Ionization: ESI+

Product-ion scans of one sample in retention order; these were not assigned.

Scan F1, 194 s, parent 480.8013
479.251 344
478.279 91
472.289 136
465.246 76
397.240 67
313.069 76
265.172 90
243.154 108
232.129 68
221.138 417
217.126 112
209.117 76
199.127 165
179.078 70
177.113 510
175.099 92
168.106 82
155.095 87
137.055 75
133.085 999
89.058 893
87.042 86

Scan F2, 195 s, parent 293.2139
293.212 999
291.166 396
277.177 509
275.205 424
257.192 518
235.171 396
211.138 471
183.102 424
167.142 876
165.125 518
163.161 424
163.075 462
151.116 556
149.131 452
147.116 556
145.063 386
135.116 528
123.082 500
123.042 396
119.087 641
109.100 867
105.073 792

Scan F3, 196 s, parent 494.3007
492.273 164
491.779 109
491.262 147
491.221 114
309.181 88
267.146 84
243.157 96
241.078 119
222.145 86
221.139 326
219.125 150
212.136 111
199.126 199
181.047 96
177.112 779
155.098 423
133.084 617
124.078 160
102.067 146
89.058 999
87.044 218
80.052 134

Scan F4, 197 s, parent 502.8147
501.306 83
501.268 136
501.220 93
500.273 146
327.174 81
254.145 95
252.166 87
243.150 89
232.133 87
230.149 83
221.140 310
199.123 283
188.105 87
178.119 92
177.113 617
175.096 85
155.099 132
144.074 130
133.086 999
102.065 131
89.059 720
80.055 92

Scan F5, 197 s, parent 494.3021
494.307 197
492.298 184
492.233 228
491.232 279
474.225 180
401.159 207
295.196 194
283.134 180
273.111 187
267.158 173
265.167 200
249.152 313
243.151 360
222.145 279
221.132 217
199.129 367
177.114 601
155.102 676
133.086 999
102.065 177
89.057 771
87.043 194

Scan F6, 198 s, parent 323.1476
323.147 999
321.171 353
308.066 69
303.165 79
289.174 73
289.136 88
261.185 75
261.148 120
249.144 102
243.144 67
240.117 75
231.140 77
222.086 67
209.124 106
207.154 77
205.121 84
194.099 71
163.115 75
161.131 82
124.117 65
119.080 65
93.068 69

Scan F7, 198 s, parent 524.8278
523.273 315
523.169 104
522.278 129
522.242 113
516.315 88
265.168 222
254.144 95
243.154 421
221.137 483
210.116 88
199.123 278
181.052 168
178.114 98
177.112 834
175.098 116
166.091 158
155.099 142
134.090 140
133.086 999
131.069 97
89.058 817
87.043 106

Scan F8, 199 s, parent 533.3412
533.343 363
528.316 159
527.810 235
527.303 340
525.830 300
525.327 363
524.826 945
516.815 421
516.317 226
276.164 164
254.141 175
243.147 251
230.163 175
221.139 708
210.116 231
193.160 159
188.105 161
177.112 426
144.078 220
133.084 999
117.091 199
89.059 988

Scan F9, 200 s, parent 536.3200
534.294 394
533.267 225
527.307 385
525.326 186
517.245 199
353.158 182
302.092 307
254.134 290
252.166 242
233.071 221
221.136 700
199.130 246
177.111 303
155.100 307
151.086 186
144.096 173
144.075 229
141.091 186
137.060 182
135.079 190
133.086 999
89.058 428

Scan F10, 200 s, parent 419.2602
419.262 999
417.281 45
405.236 49
403.190 48
401.217 83
400.708 57
385.224 50
383.260 78
381.108 54
320.110 49
310.119 45
283.159 49
275.189 44
245.138 110
229.145 53
215.131 45
181.051 96
172.986 47
143.111 43
143.070 49
141.091 137
123.081 45

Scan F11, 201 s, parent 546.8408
545.286 584
545.195 273
538.333 126
511.292 135
493.279 124
391.195 174
351.220 160
345.146 122
295.687 158
289.153 196
265.168 183
243.155 228
227.131 189
221.138 415
210.116 246
177.113 886
163.112 171
155.100 259
133.083 685
125.091 133
117.090 151
89.059 999

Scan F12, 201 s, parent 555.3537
555.349 340
553.330 999
553.260 248
552.373 163
552.320 149
549.309 159
547.342 244
546.840 405
538.336 191
524.839 175
401.196 167
373.223 140
309.189 197
295.186 132
291.164 155
232.130 189
210.118 193
177.111 486
166.091 224
133.083 492
89.060 470
80.052 138

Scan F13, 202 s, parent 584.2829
584.284 946
582.326 388
582.245 44
581.357 230
581.291 103
567.291 31
566.323 29
565.276 36
549.302 29
411.186 30
267.160 42
225.142 31
209.080 42
201.131 34
185.075 67
184.073 999
181.055 46
175.045 31
167.071 29
141.092 32
124.997 40
86.093 28

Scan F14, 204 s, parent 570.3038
570.301 999
568.325 86
568.292 56
567.353 37
567.307 132
560.358 37
551.305 59
488.307 39
276.157 58
265.160 52
232.131 39
221.138 44
210.118 39
185.075 93
184.074 904
181.049 67
177.112 181
159.083 37
155.102 60
133.086 203
125.000 78
89.057 81

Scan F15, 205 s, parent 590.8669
590.867 107
589.308 406
588.307 124
587.824 104
582.870 114
582.356 158
335.179 106
317.705 118
283.167 128
265.163 161
252.167 112
243.147 233
232.128 131
221.143 294
199.126 153
177.114 549
166.091 111
155.101 158
149.052 123
133.085 999
133.054 111
89.059 485

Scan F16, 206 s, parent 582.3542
580.363 285
580.288 163
579.352 376
579.314 210
571.830 141
399.095 153
353.152 128
328.199 169
321.166 191
221.139 332
210.087 153
209.083 135
199.128 282
191.113 160
189.126 141
184.074 999
177.109 417
173.094 119
165.052 128
155.099 304
133.086 604
89.057 373

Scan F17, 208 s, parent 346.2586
346.259 999
344.123 51
311.200 121
309.167 105
293.218 54
291.155 58
212.141 55
193.120 69
184.071 56
178.124 54
177.128 55
173.119 77
165.091 89
160.133 157
155.106 136
151.073 58
142.121 65
137.102 90
135.080 72
125.095 59
125.059 83
109.100 75

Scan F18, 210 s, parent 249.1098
249.112 999
241.109 86
236.103 88
235.149 66
232.169 86
232.099 60
231.176 88
228.061 57
227.080 91
189.069 57
185.087 77
165.059 88
161.089 83
159.068 71
149.086 71
140.978 63
137.096 63
132.081 57
131.072 77
116.965 60
99.040 66
81.068 57

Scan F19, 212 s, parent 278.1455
265.098 134
262.185 134
247.116 177
247.086 759
229.075 523
221.114 112
211.069 305
210.101 131
206.104 112
204.089 106
203.094 196
201.095 243
193.158 168
185.085 212
184.104 131
173.120 121
156.114 109
155.106 999
109.103 134
109.064 258
99.078 149
99.044 159

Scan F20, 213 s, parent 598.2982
598.299 747
596.359 23
595.341 35
595.312 27
185.078 68
184.073 999
124.998 50

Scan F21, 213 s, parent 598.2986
598.299 979
596.388 21
596.326 27
596.302 30
595.343 73
185.076 74
184.074 999
124.999 47

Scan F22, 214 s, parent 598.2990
598.299 782
596.344 35
595.349 57
595.315 29
185.075 97
184.074 999

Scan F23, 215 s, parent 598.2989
598.298 698
596.359 88
595.357 184
595.301 59
595.239 24
582.298 26
565.338 30
481.272 31
467.268 31
395.209 21
323.180 37
321.166 23
299.118 25
185.080 80
184.073 999
179.072 24
168.065 20
167.071 45
147.044 24

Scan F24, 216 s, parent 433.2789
433.277 999
431.257 79
431.216 65
431.148 27
414.280 47
397.271 28
377.235 46
289.159 31
287.145 67
255.144 29
237.103 27
217.149 26
191.105 41
189.107 46
177.061 26
168.103 35
167.073 33
151.075 24
142.089 27
123.116 27
107.088 56
99.044 34

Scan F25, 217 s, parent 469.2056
469.201 622
467.262 999
466.253 245
449.257 159
431.227 129
415.253 155
409.216 212
366.264 149
294.146 129
284.926 152
251.126 182
211.124 142
207.089 155
191.066 132
183.107 146
179.120 159
167.072 212
151.074 189
139.048 149
125.059 232
99.045 192
89.058 215

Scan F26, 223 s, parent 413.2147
413.212 999
411.261 105
411.214 98
411.160 52
399.189 42
398.194 52
395.239 52
379.219 52
359.219 42
337.171 41
267.120 58
245.142 46
239.166 62
235.138 48
227.132 58
203.148 52
197.117 67
187.141 45
171.100 58
157.097 49
149.049 46
137.100 47

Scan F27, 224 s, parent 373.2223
373.220 999
371.243 103
355.219 96
354.261 103
349.002 123
339.216 177
339.171 103
337.199 118
291.199 103
277.178 131
245.140 151
239.187 94
235.094 97
227.127 103
197.114 86
197.085 103
171.106 92
167.078 88
153.091 118
149.130 116
111.077 97
99.042 131

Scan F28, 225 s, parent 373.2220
373.219 999
371.247 309
371.173 253
357.212 170
353.206 146
339.210 170
338.206 201
337.251 166
337.204 177
292.152 170
276.704 156
257.093 156
245.140 270
243.168 170
175.070 177
169.124 173
163.081 146
135.079 194
129.088 139
112.082 160
99.045 184
83.086 330

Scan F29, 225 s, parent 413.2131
413.216 999
411.283 68
411.232 60
411.204 55
397.173 41
395.244 53
393.258 61
379.247 107
361.236 49
262.121 41
183.104 70
181.122 51
171.102 54
167.108 51
160.078 41
153.092 67
141.092 60
139.074 50
125.098 56
107.082 44
95.083 47
85.065 49

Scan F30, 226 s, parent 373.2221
373.219 999
371.201 105
357.198 145
355.216 110
354.159 145
337.196 127
327.184 97
309.208 215
245.132 105
207.141 116
203.068 99
191.104 103
189.108 259
183.133 86
171.100 162
163.120 83
159.069 90
129.091 97
125.079 86
120.074 105
99.043 92
83.085 292

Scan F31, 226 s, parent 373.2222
373.219 999
371.252 71
371.161 121
359.235 71
355.213 103
353.231 65
341.193 117
337.201 147
335.227 67
295.159 96
291.195 102
274.114 76
245.141 80
219.110 85
209.157 85
189.117 67
171.101 67
151.113 120
149.098 76
111.079 121
97.102 82
85.065 68

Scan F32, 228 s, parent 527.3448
527.340 999
525.318 252
525.275 279
525.229 144
524.299 238
524.259 122
494.313 101
491.313 103
475.265 120
415.132 113
283.153 106
183.104 125
173.125 127
169.121 125
164.080 110
153.092 137
143.111 115
137.062 115
127.071 101
125.092 257
121.100 98
85.063 195

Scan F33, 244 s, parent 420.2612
418.282 422
418.221 871
403.165 312
401.215 513
395.106 312
385.232 403
383.211 596
361.179 358
349.207 321
340.692 321
283.158 339
257.101 321
247.149 312
229.142 302
227.128 999
221.097 358
205.121 330
162.094 422
143.109 348
125.093 495
95.085 321
95.048 302

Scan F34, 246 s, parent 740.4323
740.437 484
738.405 97
737.424 112
737.347 124
736.478 58
723.328 70
722.452 63
641.922 74
586.646 57
549.262 57
465.238 65
426.231 73
392.216 54
368.017 57
233.156 52
225.121 52
209.077 57
185.063 71
184.073 999
164.068 52
163.091 68
125.000 58

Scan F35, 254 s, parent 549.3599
549.359 999
547.359 108
547.320 119
547.283 98
546.312 59
531.325 37
515.275 52
512.327 32
511.328 45
407.206 31
391.248 32
386.715 34
375.200 40
371.206 30
359.152 58
337.177 43
327.131 43
321.158 35
211.060 36
191.103 35
183.099 33
125.097 29

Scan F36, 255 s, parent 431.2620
431.261 999
429.263 54
415.230 76
399.238 59
397.238 60
396.285 78
395.246 46
393.296 55
245.140 56
243.124 57
233.116 44
231.111 47
227.128 126
224.144 53
209.128 54
189.114 51
149.098 48
143.109 47
139.075 49
139.039 61
125.096 73
121.100 105

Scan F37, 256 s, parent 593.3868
593.387 999
591.388 182
591.324 296
590.391 278
590.303 80
578.319 43
573.335 41
555.272 47
537.348 123
500.309 39
479.307 49
439.238 39
417.210 44
401.217 47
379.202 76
338.158 40
309.172 46
306.165 86
274.178 41
244.140 43
227.127 132
171.098 63

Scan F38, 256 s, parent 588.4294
588.433 999
586.382 292
586.050 306
585.321 693
571.400 452
571.319 324
558.006 287
553.270 379
551.312 333
537.348 333
535.336 406
400.259 315
399.236 383
387.207 324
357.129 319
245.136 374
233.179 406
227.126 397
173.097 338
151.111 374
133.103 324
117.088 538

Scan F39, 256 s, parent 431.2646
431.261 999
429.277 103
417.291 59
413.245 85
412.243 47
394.234 52
377.263 63
359.258 49
277.222 56
245.138 67
239.165 46
235.095 47
229.142 56
229.074 53
227.127 190
211.098 68
175.101 46
155.112 46
131.084 67
127.074 46
125.103 46
81.066 51

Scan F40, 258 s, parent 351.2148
351.215 999
349.194 115
349.162 74
341.732 45
325.171 45
306.200 44
299.206 44
285.104 48
271.226 42
255.152 48
249.119 62
231.124 51
223.083 68
217.118 59
209.138 59
192.070 42
189.134 66
182.185 57
178.128 57
163.007 47
161.091 108
155.110 59

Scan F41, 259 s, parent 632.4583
632.456 999
630.376 213
630.322 295
630.276 220
629.327 338
629.274 213
616.356 125
597.304 156
577.381 125
475.265 139
452.279 125
351.212 139
281.186 146
233.174 249
227.122 168
221.124 175
213.114 125
191.109 168
178.085 134
163.112 134
125.096 156
118.094 132

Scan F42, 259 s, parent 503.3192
503.320 999
501.291 175
501.241 129
500.345 66
500.310 78
487.296 78
485.314 75
469.324 63
469.242 81
299.152 72
265.183 69
263.166 66
245.132 79
195.126 82
183.100 97
175.079 82
143.082 84
131.047 63
125.094 63
109.096 93
95.085 73
94.063 69

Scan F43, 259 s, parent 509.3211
509.326 999
507.341 125
507.295 307
507.247 358
506.333 151
491.294 105
472.354 119
386.184 92
367.237 86
251.099 86
227.134 109
203.109 103
201.130 115
191.106 88
183.095 103
181.124 131
173.098 109
171.103 92
143.103 131
140.107 105
97.068 103
83.047 113

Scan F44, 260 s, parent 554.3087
554.309 711
552.353 999
551.397 186
551.327 384
535.316 112
521.304 136
502.286 115
383.200 130
347.183 149
339.170 125
308.227 141
279.157 141
245.139 248
227.172 144
209.154 109
185.084 176
184.073 991
173.099 139
163.114 109
151.108 112
143.105 192
104.106 149

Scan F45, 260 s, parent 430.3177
430.320 93
428.268 150
411.277 81
411.240 136
396.285 166
395.278 999
378.273 140
377.263 272
375.248 95
359.260 87
307.197 102
275.193 79
249.186 100
242.154 91
183.103 112
167.109 132
154.097 85
141.087 102
137.098 125
135.078 136
119.084 125
109.064 98

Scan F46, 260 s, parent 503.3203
503.316 999
501.355 92
501.325 94
501.281 301
485.285 150
483.310 144
483.263 120
469.242 102
451.318 94
343.225 87
342.212 98
333.165 85
325.152 122
299.166 92
299.144 153
245.139 222
227.129 116
189.114 96
175.150 104
171.104 104
125.096 102
97.100 126

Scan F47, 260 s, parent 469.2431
469.243 999
467.305 115
467.254 297
467.230 317
466.293 85
466.243 68
453.341 68
453.307 74
449.279 74
436.258 80
435.279 85
251.161 104
227.128 76
225.106 118
209.148 74
183.099 74
181.089 105
163.111 71
145.104 73
139.113 110
139.075 101
85.027 66

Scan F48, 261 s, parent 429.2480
429.246 999
427.315 178
427.277 266
412.243 149
411.234 353
396.287 258
395.282 755
393.268 223
378.273 162
377.265 353
369.720 141
309.207 154
211.151 159
209.118 138
189.109 213
175.112 218
169.091 135
167.109 226
151.115 215
131.080 146
125.095 191
107.084 210

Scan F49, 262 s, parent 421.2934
421.292 999
419.239 590
419.172 89
413.288 123
406.263 87
403.266 114
401.242 121
340.148 105
281.145 89
250.183 78
245.130 103
238.082 101
235.132 91
231.120 119
231.083 119
217.149 112
215.110 85
209.117 135
140.011 80
125.097 107
123.040 75
95.084 126

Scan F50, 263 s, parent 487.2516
485.328 155
471.259 172
470.241 267
469.243 999
453.310 131
452.256 159
451.241 123
355.213 121
299.148 325
245.142 267
228.131 227
227.129 749
207.096 110
195.109 100
177.090 112
167.109 112
161.097 117
151.111 98
136.083 180
125.095 465
123.083 102
109.098 127

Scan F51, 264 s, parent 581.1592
581.155 339
579.350 999
578.340 237
561.311 85
463.235 76
451.730 87
423.194 78
419.251 78
359.047 74
351.169 78
309.210 116
287.021 142
285.021 445
249.011 89
191.965 121
156.010 195
147.115 78
133.061 104
130.011 93
123.041 157
107.049 119
101.057 76

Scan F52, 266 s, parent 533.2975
533.305 999
531.370 231
531.334 192
531.292 524
518.323 135
517.307 145
515.291 438
497.265 224
477.329 133
477.290 185
401.232 192
373.227 224
359.203 175
348.137 130
341.194 153
231.125 217
227.136 128
153.093 133
125.096 185
122.102 128
121.103 153
109.102 130

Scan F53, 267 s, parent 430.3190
430.313 248
428.300 179
428.249 190
413.228 234
399.233 162
396.284 327
395.274 999
395.210 165
377.268 317
375.249 265
359.261 320
295.226 248
275.203 169
227.131 234
207.094 269
177.090 186
159.130 179
155.107 162
137.094 190
125.093 172
107.083 341
105.068 186

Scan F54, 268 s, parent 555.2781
555.285 898
553.347 875
553.260 239
552.353 999
541.385 252
521.353 282
521.328 206
503.319 167
387.236 220
333.201 144
309.184 183
291.208 259
283.171 144
254.148 164
231.122 164
227.127 233
191.103 134
184.073 328
135.114 167
125.094 282
123.081 210
117.089 164

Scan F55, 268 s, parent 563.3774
563.371 999
561.339 232
561.267 70
560.354 36
560.299 34
545.358 35
527.330 33
507.360 35
459.288 46
415.240 55
401.227 31
363.223 30
267.158 30
267.079 31
265.150 30
251.127 37
249.100 32
133.094 46
127.074 36
125.100 37
125.059 30
95.083 56

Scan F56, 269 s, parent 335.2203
335.218 999
333.204 94
324.137 48
320.274 53
315.243 50
299.220 66
291.141 48
276.147 53
262.153 44
241.080 44
233.111 73
206.116 56
206.096 59
200.125 61
189.116 75
189.062 53
187.150 55
183.067 42
148.124 45
143.086 61
116.054 52
99.042 58

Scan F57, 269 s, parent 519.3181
517.309 999
517.221 179
503.333 273
502.310 154
501.309 292
499.292 143
483.280 257
482.266 138
373.225 163
359.242 270
359.204 508
341.197 188
333.170 224
259.129 152
245.140 221
241.110 146
227.162 166
217.142 375
203.103 138
183.096 149
109.100 163
109.063 138

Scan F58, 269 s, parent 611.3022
611.304 999
609.396 168
609.376 174
609.322 197
608.407 174
608.373 141
608.252 62
607.397 81
577.402 66
573.337 93
453.247 62
435.215 93
419.264 63
335.225 65
245.135 90
229.020 71
227.124 102
191.106 88
175.115 82
143.105 78
135.084 113
122.108 68

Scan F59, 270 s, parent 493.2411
493.242 999
491.348 66
491.264 249
490.302 62
473.263 42
459.278 45
375.145 40
347.025 40
337.138 39
305.137 111
267.125 71
249.113 278
245.143 57
241.077 39
228.130 47
209.154 46
159.114 66
149.093 39
143.105 52
135.125 39
125.096 76
107.086 48

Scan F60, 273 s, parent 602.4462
602.449 999
600.360 231
600.312 228
600.181 193
599.329 558
586.418 200
585.414 568
584.393 186
567.312 182
517.323 179
415.220 312
413.281 189
397.217 182
351.187 186
245.137 193
233.178 260
175.135 333
171.098 242
123.080 182
117.092 519
109.099 179
97.100 221
